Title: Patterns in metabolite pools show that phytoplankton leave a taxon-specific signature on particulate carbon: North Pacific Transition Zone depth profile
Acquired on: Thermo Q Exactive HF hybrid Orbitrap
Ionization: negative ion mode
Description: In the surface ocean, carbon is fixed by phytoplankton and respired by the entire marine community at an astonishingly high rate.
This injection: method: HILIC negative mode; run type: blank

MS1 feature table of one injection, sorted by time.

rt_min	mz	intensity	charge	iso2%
6.25	82.040	4.1e5	-	-
6.25	123.055	3.4e5	-	-
6.25	81.045	3.0e5	-	-
6.25	134.035	2.0e5	-	-
6.25	171.066	1.9e5	-	-
6.26	61.017	3.9e5	-	-
6.26	61.003	3.2e5	-	-
6.26	227.202	1.3e5	-	-
6.28	61.010	1.8e5	-	-
6.28	154.087	1.0e5	-	-
6.37	95.979	2.0e5	-	-
6.37	421.169	1.1e5	-	-
6.40	61.003	3.9e5	-	-
6.42	306.069	4.4e5	-	-
6.42	101.035	2.0e5	-	-
6.42	157.050	1.6e5	-	-
6.43	72.992	1.2e5	-	-
6.45	60.974	1.9e5	-	-
6.45	129.055	1.2e5	-	-
6.46	104.042	9.1e4	-	-
6.48	60.957	3.8e5	-	-
6.48	135.030	2.8e5	-	-
6.48	61.037	1.5e5	-	-
6.49	127.896	9.4e4	-	-
6.54	61.008	1.9e5	-	-
6.55	61.027	3.8e5	-	-
6.58	60.980	2.9e5	-	-
6.67	110.035	1.8e5	-	-
6.67	72.992	1.5e5	-	-
6.67	157.015	1.4e5	-	-
6.70	92.024	4.6e5	-	-
6.70	82.029	4.3e5	-	-
6.70	82.040	4.2e5	-	-
6.70	96.976	3.3e5	-	-
6.70	123.055	3.2e5	-	-
6.70	120.056	3.2e5	-	-
6.70	81.045	2.7e5	-	-
6.70	171.066	2.4e5	-	-
6.70	98.024	2.0e5	-	-
6.72	79.956	3.1e5	-	-
6.72	284.025	1.4e5	-	-
6.72	293.176	1.0e5	-	-
6.73	154.087	1.2e5	-	-
6.75	227.550	2.0e5	-	-
6.75	130.930	1.3e5	-	-
6.76	96.969	1.5e5	-	-
6.76	61.010	1.5e5	-	-
6.79	64.000	1.4e5	-	-
6.82	156.066	1.1e5	-	-
6.82	216.830	9.1e4	-	-
6.84	256.237	1.1e5	-	-
6.85	377.143	2.8e5	-	-
6.87	145.051	2.9e5	-	-
6.87	68.013	2.4e5	-	-
6.87	81.045	2.2e5	-	-
6.87	148.051	1.7e5	-	-
6.87	187.061	1.2e5	-	-
6.88	158.008	9.2e4	-	-
6.90	88.003	1.3e5	-	-
6.91	283.130	2.0e5	-	-
6.91	72.992	1.5e5	-	-
6.93	167.054	1.2e5	-	-
6.94	123.055	2.1e5	-	-
6.94	562.874	1.5e5	-	-
6.94	98.024	1.0e5	-	-
6.96	227.546	2.1e5	-	-
6.96	215.074	8.8e4	-	-
6.97	250.037	1.5e5	-	-
6.97	79.956	1.3e5	-	-
6.97	127.896	1.1e5	-	-
6.97	227.202	1.0e5	-	-
6.99	60.974	1.7e5	-	-
6.99	104.042	1.1e5	-	-
7.02	80.011	1.4e5	-	-
7.02	173.045	1.3e5	-	-
7.03	101.023	2.2e5	-	-
7.03	86.024	2.1e5	-	-
7.03	136.051	1.4e5	-	-
7.03	111.019	1.1e5	-	-
7.05	562.874	1.3e5	-	-
7.06	61.027	3.8e5	-	-
7.06	130.930	1.8e5	-	-
7.06	157.015	1.3e5	-	-
7.08	130.086	3.7e5	-	-
7.08	61.998	2.2e5	-	-
7.08	88.003	1.3e5	-	-
7.08	143.071	1.1e5	-	-
7.09	60.974	1.9e5	-	-
7.09	64.000	1.4e5	-	-
7.09	216.830	1.1e5	-	-
7.11	96.959	4.2e5	-	-
7.11	284.268	1.3e5	-	-
7.15	227.550	2.0e5	-	-
7.15	213.073	1.4e5	-	-
7.15	421.170	1.3e5	-	-
7.21	98.024	1.5e5	-	-
7.21	129.055	1.2e5	-	-
7.23	348.870	1.4e5	-	-
7.26	76.969	1.8e5	-	-
7.26	355.099	1.8e5	-	-
7.27	148.051	1.2e5	-	-
7.27	214.081	7.9e4	-	-
7.30	381.204	1.3e5	-	-
7.30	137.035	8.2e4	-	-
7.32	60.957	2.5e5	-	-
7.33	61.009	1.8e5	-	-
7.33	127.896	1.5e5	-	-
7.33	134.035	1.5e5	-	-
7.33	164.035	1.3e5	-	-
7.33	216.830	1.3e5	-	-
7.38	130.930	1.5e5	-	-
7.39	81.045	1.7e5	-	-
7.41	60.978	1.7e5	-	-
7.41	256.237	1.3e5	-	-
7.42	116.071	4.4e5	-	-
7.42	61.002	3.4e5	-	-
7.42	169.098	3.3e5	-	-
7.44	157.015	1.1e5	-	-
7.44	162.077	1.0e5	-	-
7.45	102.055	1.2e5	-	-
7.47	125.899	3.0e5	-	-
7.47	91.039	1.5e5	-	-
7.47	226.054	1.1e5	-	-
7.50	196.867	3.5e5	-	-
7.50	184.109	1.1e5	-	-
7.50	143.070	7.4e4	-	-
7.51	256.086	2.6e5	-	-
7.51	110.035	1.5e5	-	-
7.51	100.039	1.0e5	-	-
7.51	140.071	1.0e5	-	-
7.51	98.024	9.8e4	-	-
7.51	111.019	8.9e4	-	-
7.53	91.029	3.4e5	-	-
7.54	145.051	4.4e5	-	-
7.54	120.056	2.5e5	-	-
7.54	131.036	2.1e5	-	-
7.54	150.067	1.8e5	-	-
7.54	92.024	1.7e5	-	-
7.56	147.029	9.0e4	-	-
7.57	118.040	2.3e5	-	-
7.57	130.040	2.2e5	-	-
7.57	95.024	1.1e5	-	-
7.57	107.043	1.1e5	-	-
7.59	162.041	1.5e5	-	-
7.60	194.868	3.8e5	-	-
7.60	131.084	1.8e5	-	-
7.62	266.090	1.3e5	-	-
7.63	355.098	1.5e5	-	-
7.65	120.056	2.7e5	-	-
7.65	134.035	1.9e5	-	-
7.65	136.051	1.6e5	-	-
7.65	186.078	1.4e5	-	-
7.66	206.047	2.5e5	-	-
7.68	61.027	3.5e5	-	-
7.68	151.062	2.2e5	-	-
7.68	165.040	1.1e5	-	-
7.69	126.997	4.3e5	-	-
7.69	348.870	1.4e5	-	-
7.69	213.073	1.3e5	-	-
7.72	100.039	1.3e5	-	-
7.74	212.835	3.2e5	-	-
7.74	88.003	1.6e5	-	-
7.74	106.980	1.4e5	-	-
7.75	103.998	2.3e5	-	-
7.77	336.080	3.1e5	-	-
7.77	60.974	2.4e5	-	-
7.77	238.109	1.2e5	-	-
7.79	562.875	1.3e5	-	-
7.79	140.071	1.1e5	-	-
7.80	79.956	2.2e5	-	-
7.80	171.139	1.8e5	-	-
7.80	158.911	1.3e5	-	-
7.80	169.849	1.1e5	-	-
7.82	82.029	1.5e5	-	-
7.82	150.067	9.7e4	-	-
7.83	98.024	9.8e4	-	-
7.85	267.074	2.9e5	-	-
7.85	138.019	1.4e5	-	-
7.85	143.034	1.3e5	-	-
7.86	160.911	1.1e5	-	-
7.89	61.009	2.0e5	-	-
7.89	129.091	1.7e5	-	-
7.91	76.969	1.3e5	-	-
7.91	117.018	1.3e5	-	-
7.91	284.268	8.4e4	-	-
7.92	109.005	2.1e5	-	-
7.94	167.054	1.6e5	-	-
7.94	129.055	1.5e5	-	-
7.94	127.896	1.4e5	-	-
7.97	61.004	3.1e5	-	-
7.97	136.991	2.9e5	-	-
8.00	136.040	2.8e5	-	-
8.00	91.039	1.4e5	-	-
8.01	60.978	1.9e5	-	-
8.04	61.036	3.4e5	-	-
8.04	165.040	1.0e5	-	-
8.06	86.024	2.0e5	-	-
8.06	82.040	1.9e5	-	-
8.06	110.035	1.6e5	-	-
8.09	238.109	1.1e5	-	-
